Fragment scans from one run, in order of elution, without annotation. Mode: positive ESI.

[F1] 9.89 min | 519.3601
# 0-15%
120.0820, 166.0844, 206.0653, 328.2878
# 15-100%
184.0738, 268.3025, 326.2890, 327.2934, 416.3521, 519.3616

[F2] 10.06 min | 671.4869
# 0-15%
311.2561, 333.2072, 335.2173, 336.2231, 339.2883, 391.2437, 392.2470, 669.4678
# 15-100%
184.0748, 671.4858

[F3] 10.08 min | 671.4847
# 0-15%
335.2190, 336.2260, 337.2758, 391.2438, 392.2540, 494.4841, 557.4015, 669.4516
# 15-100%
184.0736, 671.4862

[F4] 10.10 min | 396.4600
# 0-15%
264.2709
# 15-100%
184.0730, 396.4566

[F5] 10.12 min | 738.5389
# 0-15%
185.0767, 203.1790, 362.2795, 378.2779, 597.4905, 598.4926, 602.5248
# 15-100%
184.0735, 361.2742, 601.5193

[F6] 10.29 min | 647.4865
# 0-15%
259.1566, 335.2201, 391.2480
# 15-100%
647.4879

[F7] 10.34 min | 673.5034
# 0-15%
264.2686, 335.2216, 336.2235, 391.2440, 545.3780, 671.4848
# 15-100%
184.0752, 673.5025

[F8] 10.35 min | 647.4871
# 0-15%
184.0754, 313.2712, 335.2216, 336.2217, 337.1077, 391.2463, 392.2425, 533.3931, 645.4681
# 15-100%
647.4858

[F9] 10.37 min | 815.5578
# 0-15%
185.0766, 673.5239
# 15-100%
184.0736, 815.5590

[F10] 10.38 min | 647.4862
# 0-15%
184.0726, 313.2675, 335.2195, 336.2284, 337.1058, 391.2133, 391.2491, 392.2462, 645.4658
# 15-100%
647.4868

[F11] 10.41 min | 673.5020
# 0-15%
119.0842, 184.0750, 335.2184, 336.2223, 339.2914, 391.2457, 392.2458, 559.3998, 671.4808
# 15-100%
673.5020

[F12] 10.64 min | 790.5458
# 0-15%
120.9666, 164.0071, 502.3271, 627.5329, 650.5287, 747.4927
# 15-100%
184.0737, 649.5217, 653.5518, 790.5431

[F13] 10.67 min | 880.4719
# 0-15%
104.1088, 184.0723, 283.9968, 303.9853, 575.5020, 576.5063, 878.4781
# 15-100%
305.9805, 306.9825, 880.4755

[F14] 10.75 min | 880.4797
# 0-15%
184.0740, 303.9879, 307.9835, 576.5116, 878.4848
# 15-100%
305.9814, 306.9807, 575.5020, 880.4746

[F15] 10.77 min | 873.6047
# 0-15%
117.0918, 184.0733, 268.0013, 283.9991, 447.2985, 563.3749, 575.5071, 621.4202, 679.4600
# 15-100%
873.6027

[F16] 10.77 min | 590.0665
# 0-15%
261.2190, 438.2887, 447.2975, 563.3822, 588.5531
# 15-100%
587.5501, 590.0647

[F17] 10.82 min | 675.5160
# 0-15%
184.0711, 283.2836, 335.2193, 336.2224, 391.2481, 673.5106
# 15-100%
282.2815, 675.5141

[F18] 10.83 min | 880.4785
# 0-15%
184.0757, 303.9883, 575.5108, 576.5207
# 15-100%
305.9799, 306.9815, 880.4788

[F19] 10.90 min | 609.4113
# 0-15%
264.2724, 265.2656, 277.2189, 409.7811, 447.2986, 473.3807, 505.3355
# 15-100%
236.2398, 250.2498, 609.4128

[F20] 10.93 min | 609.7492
# 0-15%
95.0873, 236.2397, 250.2542, 264.2679, 277.2107, 313.2728, 438.2820, 447.2940, 590.5864
# 15-100%
609.7470

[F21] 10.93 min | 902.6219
# 0-15%
175.1315, 447.2991, 505.3305, 563.3736, 601.5208, 621.4137, 679.4653, 737.5056, 853.5841
# 15-100%
902.6231

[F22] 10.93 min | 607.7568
# 15-100%
117.0923, 157.1052, 186.1250, 236.2352, 250.2491, 282.2806, 409.2610, 447.2943, 563.3815, 605.4722

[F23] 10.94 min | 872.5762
# 0-15%
184.0729, 268.0031, 283.9999, 417.2434, 475.2886, 533.3348, 575.5091, 649.4109, 707.4577
# 15-100%
872.5790

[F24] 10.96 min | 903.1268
# 0-15%
389.2517, 447.2949, 505.3396, 563.3799, 621.4212, 679.4578, 737.5057, 795.5446, 901.6082
# 15-100%
903.1241

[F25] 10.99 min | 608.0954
# 15-100%
186.1247, 250.2529, 371.2356, 389.2530, 447.2966, 496.3248, 505.3320, 563.3754, 605.0634, 605.4125

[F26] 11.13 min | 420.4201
# 0-15%
80.0499, 151.1382, 168.1387, 332.3381, 360.3651
# 15-100%
420.4213

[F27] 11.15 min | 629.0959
# 0-15%
319.2253, 389.2489, 409.2689, 438.2854, 447.2917, 467.3079, 505.3376, 563.3719, 621.4149
# 15-100%
629.0955

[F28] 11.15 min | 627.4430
# 15-100%
389.2493, 438.2884, 447.2973, 496.3253, 505.3383, 525.8522, 563.3732, 624.0388, 624.4039, 625.0334

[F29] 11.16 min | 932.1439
# 0-15%
186.1242, 447.2971, 505.3282, 621.4208, 679.4564, 737.5097, 795.5351, 853.5749, 930.6281
# 15-100%
932.1465

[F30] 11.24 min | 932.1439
# 0-15%
117.0891, 186.1249, 389.2509, 563.3793, 621.4204, 679.4598, 737.5016, 795.5363
# 15-100%
930.6215, 932.1433

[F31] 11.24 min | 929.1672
# 15-100%
175.1313, 184.0732, 475.2909, 533.3296, 621.4240, 758.5747, 759.5718, 780.5452, 796.5544, 911.6384

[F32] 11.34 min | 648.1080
# 0-15%
380.2454, 438.2929, 447.2901, 467.3045, 496.3301, 563.3797
# 15-100%
648.1047

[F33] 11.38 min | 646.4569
# 15-100%
351.7294, 389.2551, 409.2690, 438.2895, 438.7885, 447.2914, 467.3111, 496.3326, 505.3333, 621.4220

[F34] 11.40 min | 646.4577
# 15-100%
117.0918, 351.2230, 389.2519, 409.2678, 447.2936, 505.3272, 525.8494, 563.3870, 564.3795, 621.4210

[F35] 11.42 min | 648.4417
# 0-15%
117.0919, 313.1958, 351.2248, 389.2555, 409.7754, 438.7893, 447.2957, 505.3351, 563.3770
# 15-100%
648.4423

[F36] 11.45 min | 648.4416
# 0-15%
380.2440, 389.2486, 409.2702, 438.2873, 447.2948, 467.3132, 505.3364, 563.3793, 621.4230
# 15-100%
648.4415

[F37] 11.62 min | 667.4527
# 0-15%
313.2007, 371.2435, 380.2463, 389.2442, 447.2969, 467.3087, 467.8033, 505.3337, 621.4194
# 15-100%
667.4528

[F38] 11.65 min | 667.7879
# 0-15%
389.2500, 409.2673, 438.2894, 438.7914, 447.2880, 467.3060, 496.3340, 563.3818, 621.4169
# 15-100%
667.7880

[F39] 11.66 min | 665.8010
# 15-100%
380.2520, 389.2437, 409.2680, 438.2872, 447.2927, 467.3102, 496.3271, 496.8348, 505.3245, 563.3763

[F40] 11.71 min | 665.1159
# 15-100%
380.2489, 389.2540, 409.2602, 438.2865, 447.2937, 467.3106, 496.3244, 505.3333, 563.3763, 621.4152

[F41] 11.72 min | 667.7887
# 0-15%
389.2479, 409.2685, 438.2878, 447.2943, 467.3124, 505.3370, 525.3569, 563.3785, 621.4226
# 15-100%
667.7877

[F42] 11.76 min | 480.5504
# 0-15%
478.5385
# 15-100%
480.5515

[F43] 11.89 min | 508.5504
# 0-15%
256.2659, 506.5290
# 15-100%
508.5437

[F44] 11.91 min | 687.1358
# 0-15%
389.2503, 438.2867, 438.7958, 467.3145, 496.3314, 563.3777, 670.7863, 679.4620
# 15-100%
685.4363, 687.1346

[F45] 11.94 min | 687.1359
# 0-15%
409.2655, 438.2930, 447.2946, 467.3117, 496.3296, 563.3734, 621.4203, 679.4598
# 15-100%
685.4354, 687.1371

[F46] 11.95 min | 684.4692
# 15-100%
389.2536, 409.2650, 438.2933, 447.2901, 467.3143, 496.3267, 525.3469, 615.4967, 621.4175, 679.4651

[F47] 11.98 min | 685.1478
# 15-100%
409.2621, 438.2878, 447.2959, 467.3055, 496.3293, 505.3379, 563.3799, 615.4948, 621.4212, 679.4608

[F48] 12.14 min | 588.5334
# 0-15%
587.5536
# 15-100%
588.5337

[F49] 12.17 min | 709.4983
# 0-15%
643.5161, 705.4700, 707.4860
# 15-100%
641.5099, 642.5131, 705.7991, 706.1443, 706.4791, 706.8129, 707.1543

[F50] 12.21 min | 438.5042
# 0-15%
436.4877
# 15-100%
438.5055

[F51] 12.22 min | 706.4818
# 0-15%
117.0922, 175.1301, 380.2430, 409.2747, 438.2889, 467.3101, 563.3770, 621.4191, 679.4626
# 15-100%
706.4832

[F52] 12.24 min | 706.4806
# 0-15%
175.1330, 409.2627, 438.2930, 467.3106, 467.8046, 525.3500, 554.3782, 554.8842, 641.5115
# 15-100%
706.4818

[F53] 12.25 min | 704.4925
# 15-100%
186.1272, 380.2475, 389.2524, 409.2676, 409.7710, 467.3087, 496.8345, 525.3513, 621.4198, 679.4594

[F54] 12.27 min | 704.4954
# 15-100%
380.2466, 389.2548, 409.2698, 438.2854, 447.3034, 467.3168, 496.3416, 525.3480, 563.3783, 679.4498

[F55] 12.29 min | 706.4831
# 0-15%
438.2878, 447.2928, 467.3026, 496.3294, 505.3372, 525.8541, 554.3693, 563.3788, 621.4225
# 15-100%
706.4813

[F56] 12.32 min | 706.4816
# 0-15%
380.2503, 389.2482, 409.2690, 438.2910, 447.2880, 467.3062, 496.3246, 563.3785, 621.4219
# 15-100%
706.4822

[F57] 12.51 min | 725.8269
# 0-15%
533.3323, 621.4238, 650.4104, 679.4698, 685.4189, 706.1440, 706.4571, 709.4745
# 15-100%
725.8266

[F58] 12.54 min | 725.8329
# 0-15%
429.2853, 447.2915, 467.3128, 525.8510, 679.4606, 685.4452, 706.5057
# 15-100%
725.8312

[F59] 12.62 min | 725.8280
# 0-15%
380.2454, 409.2665, 438.2905, 447.2926, 467.3021, 525.8458, 554.3665, 563.3685, 679.4513
# 15-100%
725.8290

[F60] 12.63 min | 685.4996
# 0-15%
90.9772, 617.4474, 619.5157
# 15-100%
617.5113, 618.5146

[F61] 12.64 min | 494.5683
# 0-15%
242.2793, 270.3184
# 15-100%
492.5499, 494.5663

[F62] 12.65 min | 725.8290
# 0-15%
351.2287, 380.2428, 438.2882, 467.3061, 496.3216, 505.3400, 554.3706, 621.4232, 679.4554
# 15-100%
725.8291

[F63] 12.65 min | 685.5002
# 0-15%
619.5213
# 15-100%
617.5106, 618.5123

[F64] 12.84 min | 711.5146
# 0-15%
90.9778, 339.2940, 645.5397
# 15-100%
643.5283, 644.5286

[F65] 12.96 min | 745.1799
# 0-15%
371.2404, 438.2888, 447.2949, 554.3710, 583.3915, 604.5419, 737.5081, 743.5793
# 15-100%
603.5333, 745.1790

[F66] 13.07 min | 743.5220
# 0-15%
263.2392, 306.2797, 337.2751, 351.2239, 605.5388
# 15-100%
603.5347, 604.5391

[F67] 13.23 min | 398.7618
# 0-15%
86.0965, 115.9631, 124.9996, 163.0153, 313.2021, 331.2166
# 15-100%
319.1932, 337.2054, 338.2076, 355.2136

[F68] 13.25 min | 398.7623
# 0-15%
115.9616, 124.9986, 163.0160, 184.0723, 313.2064, 331.2133, 338.2080
# 15-100%
319.1973, 337.2052, 355.2162

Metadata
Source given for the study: food metagenome
Instrument: maXis
Extract: ethanol
Method: C18 RP-UHPLC, positive polarity, Bruker maXis Impact
Treatment: raw
Material: duck (breast) raw
Project: GFOP - Food - Plate5 meat
Keywords: Global FoodOmics, food, metabolome, meat, raw, microbiome
